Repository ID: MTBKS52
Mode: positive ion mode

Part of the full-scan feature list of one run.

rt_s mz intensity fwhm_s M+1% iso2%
1060 462.850 2.0e1 5 - -
1061 636.639 4.1e1 4 - -
1061 688.655 2.8e1 6 - -
1061 666.666 1.8e1 3 - -
1061 594.584 4.1e1 4 - -
1061 554.558 3.2e1 6 - -
1061 526.530 3.1e1 4 - -
1062 658.604 2.5e1 7 - -
1062 605.904 2.0e1 6 - -
1062 766.723 1.6e1 4 - -
1062 610.472 1.4e1 3 - -
1062 494.481 1.4e1 3 - -
1062 701.660 1.1e1 4 - -
1062 602.570 3.2e1 3 61 -
1062 618.602 3.1e1 8 - -
1062 215.134 1.5e1 4 - -
1062 393.303 1.1e1 6 - -
1062 703.702 1.0e1 5 - -
1063 147.934 1.2e1 6 - -
1063 610.630 4.3e1 5 - -
1063 609.449 3.6e1 5 - -
1063 590.569 3.4e1 5 - -
1063 469.923 2.4e1 7 - -
1063 680.689 2.3e1 7 - -
1063 674.676 2.3e1 5 - -
1063 339.353 2.0e1 7 - -
1064 273.170 3.7e1 6 - -
1064 553.546 2.9e1 5 - -
1064 537.519 2.2e1 5 - -
1064 686.684 1.8e1 4 - -
1064 633.615 1.6e1 7 - -
1064 809.842 1.1e1 5 - -
1064 870.793 9.1e0 4 - -
1064 648.651 3.5e1 7 - -
1064 598.505 1.4e1 3 - -
1064 452.419 1.3e1 5 - -
1064 773.810 1.2e1 5 - -
1064 482.449 1.1e1 4 - -
1065 552.548 4.1e1 3 - -
1065 568.577 3.8e1 6 - -
1065 630.590 2.7e1 8 - -
1065 534.492 2.4e1 6 - -
1065 611.616 2.1e1 5 - -
1065 541.560 1.3e1 4 - -
1065 331.219 1.1e1 5 - -
1065 604.592 3.4e1 4 - -
1065 566.559 3.4e1 4 - -
1065 124.089 1.6e1 5 - -
1065 495.861 9.1e0 3 - -
1066 546.499 2.9e1 4 - -
1066 145.985 2.8e1 7 - -
1066 603.552 1.8e1 4 - -
1066 585.481 1.3e1 6 - -
1067 608.616 4.2e1 3 - -
1067 301.155 1.3e1 5 - -
1067 672.648 2.2e1 3 - -
1067 572.509 2.0e1 3 - -
1067 102.127 1.7e1 3 - -
1068 588.548 2.7e1 7 - -
1068 170.106 1.3e1 3 - -
1069 650.652 4.3e1 5 - -
1069 533.735 3.1e1 4 - -
1069 689.683 2.1e1 4 - -
1069 107.965 3.8e1 4 - -
1070 139.927 4.0e1 3 - -
1070 458.734 3.3e1 3 - -
1071 127.966 1.9e1 9 - -
1071 736.536 1.5e1 4 - -
1072 124.958 2.8e1 5 - -
1072 163.993 2.4e1 7 - -
1072 391.797 3.2e1 6 - -
1073 259.897 4.2e1 5 - -
1073 425.766 3.6e1 4 - -
1073 109.971 1.3e1 4 - -
1073 343.819 9.3e0 5 - -
1073 133.928 3.9e1 2 - -
1073 293.860 3.9e1 3 - -
1073 272.884 3.5e1 5 - -
1073 143.053 9.1e0 5 - -
1074 286.884 3.2e1 3 - -
1074 446.713 2.6e1 4 - -
1074 201.976 2.9e1 4 - -
1074 479.706 1.8e1 5 - -
1074 130.014 1.2e1 6 - -
1075 111.520 2.0e1 3 - -
1075 294.857 3.1e1 7 - -
1076 176.974 2.4e1 10 - -
1076 137.978 2.3e1 5 - -
1076 375.807 2.1e1 6 - -
1076 236.944 1.3e1 4 - -
1076 365.792 1.0e1 4 - -
1076 361.797 2.4e1 8 - -
1076 214.895 8.1e0 4 - -
1077 262.864 3.1e1 5 - -
1077 300.902 3.0e1 6 - -
1077 163.996 1.4e1 4 - -
1077 112.515 1.4e1 4 - -
1078 110.521 3.4e1 15 - -
1078 144.985 3.1e1 5 - -
1078 412.766 1.0e1 5 - -
1078 260.876 2.7e1 4 - -
1078 125.467 1.2e1 3 - -
1079 103.958 1.3e1 6 - -
1079 609.644 5.1e0 6 - -
1079 140.961 2.8e1 6 - -
1079 146.976 2.5e1 5 - -
1079 136.462 1.5e1 5 - -
1079 172.993 9.1e0 4 - -
1079 113.019 8.5e0 12 - -
1080 263.868 3.4e1 5 - -
1080 145.935 3.3e1 2 - -
1080 478.722 1.2e1 5 - -
1080 423.803 6.1e0 5 - -
1080 299.907 4.2e1 5 - -
1080 422.789 1.2e1 5 - -
1080 316.794 8.1e0 5 - -
1081 285.898 2.4e1 6 - -
1081 597.652 2.1e1 8 - -
1081 140.998 1.5e1 6 - -
1081 101.509 5.1e0 3 - -
1081 512.825 3.9e1 8 - -
1081 525.725 1.9e1 3 - -
1081 581.628 7.2e0 3 - -
1082 404.816 2.0e1 4 - -
1082 330.792 1.1e1 6 - -
1082 376.790 9.1e0 2 - -
1082 291.869 1.9e1 4 - -
1082 254.866 1.5e1 4 - -
1082 507.712 1.4e1 4 - -
1083 480.719 3.7e1 8 - -
1083 134.474 8.1e0 3 - -
1083 599.658 6.1e0 4 - -
1083 392.806 6.1e0 5 - -
1083 200.425 4.1e0 4 - -
1083 131.970 2.1e1 6 - -
1083 238.373 1.8e1 10 - -
1083 124.961 1.0e1 6 - -
1083 714.575 9.1e0 4 - -
1083 160.971 7.8e0 4 - -
1084 126.964 2.0e1 4 - -
1084 481.722 2.0e1 5 - -
1084 671.620 1.0e1 8 - -
1084 196.004 5.1e0 3 - -
1085 171.998 3.9e1 6 - -
1085 117.944 2.7e1 8 - -
1085 217.867 1.4e1 6 - -
1085 103.956 9.1e0 7 - -
1085 127.456 8.1e0 4 - -
1085 186.423 7.1e0 6 - -
1085 328.929 5.8e0 6 - -
1085 276.896 2.8e1 5 - -
1086 304.896 4.2e1 6 - -
1086 115.966 3.4e1 4 - -
1086 597.638 2.2e1 4 - -
1086 595.636 5.1e0 5 - -
1086 603.628 4.1e0 4 - -
1086 145.931 3.8e1 4 - -
1086 244.874 3.1e1 8 - -
1086 140.993 1.7e1 3 - -
1087 200.424 7.1e0 4 - -
1087 334.782 6.1e0 5 - -
1087 644.644 3.0e0 4 - -
1087 512.818 2.0e1 5 - -
1087 409.784 1.4e1 4 - -
1087 142.907 7.1e0 4 - -
1088 184.983 2.7e1 6 - -
1088 206.434 6.1e0 6 - -
1089 241.888 2.8e1 7 - -
1089 279.857 5.1e0 5 - -
1089 411.789 5.1e0 6 - -
1089 510.835 4.1e0 6 - -
1089 127.460 1.1e1 5 - -
1089 552.653 6.3e0 4 - -
1090 509.724 3.0e1 8 - -
1090 108.965 1.5e1 2 - -
1090 247.869 1.4e1 4 - -
1090 265.874 9.1e0 7 - -
1090 310.855 7.1e0 9 - -
1090 131.976 1.7e1 4 - -
1090 103.953 7.1e0 5 - -
1090 109.018 5.1e0 6 - -
1091 261.880 1.7e1 4 - -
1091 146.979 1.1e1 4 - -
1091 101.966 6.1e0 6 - -
1091 193.922 1.5e1 11 - -
1092 140.957 2.0e1 6 - -
1092 410.788 1.4e1 3 - -
1092 126.979 8.8e0 5 - -
1092 406.832 7.1e0 5 - -
1092 303.883 2.9e1 3 - -
1092 100.509 2.0e1 13 - -
1092 595.652 7.1e0 6 - -
1093 275.895 2.6e1 6 - -
1093 265.867 7.1e0 5 - -
1094 112.961 2.2e1 7 - -
1094 127.971 5.1e0 4 - -
1094 153.002 4.1e0 4 - -
1094 256.898 1.8e1 6 - -
1094 217.866 1.2e1 3 - -
1095 156.964 1.9e1 5 - -
